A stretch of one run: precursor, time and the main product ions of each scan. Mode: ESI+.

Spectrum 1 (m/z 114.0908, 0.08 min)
        mz  Abundance
---------------------
    69.069         23
    77.042          4
    79.051         10
    96.073          7
   114.088        100

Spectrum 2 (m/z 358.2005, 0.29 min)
        mz  Abundance
---------------------
   149.024          3
   152.060          5
   165.069          3
   167.085          2
   215.029          2
   229.040          3
   256.964         29
   297.979          3
   313.138          4
   341.095        100
   358.203         14

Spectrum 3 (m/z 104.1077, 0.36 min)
        mz  Abundance
---------------------
    58.066         20
    59.073          1
    60.081         25
   104.105        100

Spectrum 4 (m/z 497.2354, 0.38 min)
        mz  Abundance
---------------------
   136.940         16
   168.948          2
   218.944         10
   234.916          9
   235.023          2
   300.947          5
   316.921         19
   316.980          1
   332.895          7
   332.956          2
   398.925          6
   399.027          2
   414.900          3
   497.234        100

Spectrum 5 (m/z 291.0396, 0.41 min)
        mz  Abundance
---------------------
   150.977          2
   167.075          4
   291.040        100

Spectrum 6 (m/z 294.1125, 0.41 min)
        mz  Abundance
---------------------
   103.056         22
   112.897          2
   120.966          4
   206.097         12
   233.984          2
   234.088          6
   234.097          8
   276.102         65
   277.119          3
   294.114        100

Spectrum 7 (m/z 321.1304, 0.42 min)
        mz  Abundance
---------------------
   112.892         26
   122.926          9
   138.937         90
   140.940         19
   188.935         22
   235.029         37
   239.097         31
   276.906         20
   280.040         81
   321.127        100

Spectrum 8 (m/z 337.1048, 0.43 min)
        mz  Abundance
---------------------
   112.894          4
   138.931          2
   138.940          5
   178.878          2
   254.894         15
   255.125          6
   337.106        100

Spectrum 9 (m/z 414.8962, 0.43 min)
        mz  Abundance
---------------------
   136.942        100
   144.923          8
   160.901          4
   218.940         41
   234.916         57
   316.913         50
   414.898         57

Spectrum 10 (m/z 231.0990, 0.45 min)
        mz  Abundance
---------------------
   105.029         20
   114.891          4
   115.054          9
   185.093         68
   231.099        100

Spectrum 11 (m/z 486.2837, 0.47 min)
        mz  Abundance
---------------------
    55.058          1
    83.089          4
   100.112         13
   105.068          3
   387.189          4
   433.351          2
   486.284        100

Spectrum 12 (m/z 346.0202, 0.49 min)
        mz  Abundance
---------------------
   112.102          5
   115.126          7
   168.028          7
   171.023          7
   174.991          5
   186.051          6
   196.035         13
   214.054         10
   258.036          8
   284.023         10
   286.006          5
   302.029         31
   329.005          7
   346.019        100

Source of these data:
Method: positive ion mode
Run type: pooled QC
Data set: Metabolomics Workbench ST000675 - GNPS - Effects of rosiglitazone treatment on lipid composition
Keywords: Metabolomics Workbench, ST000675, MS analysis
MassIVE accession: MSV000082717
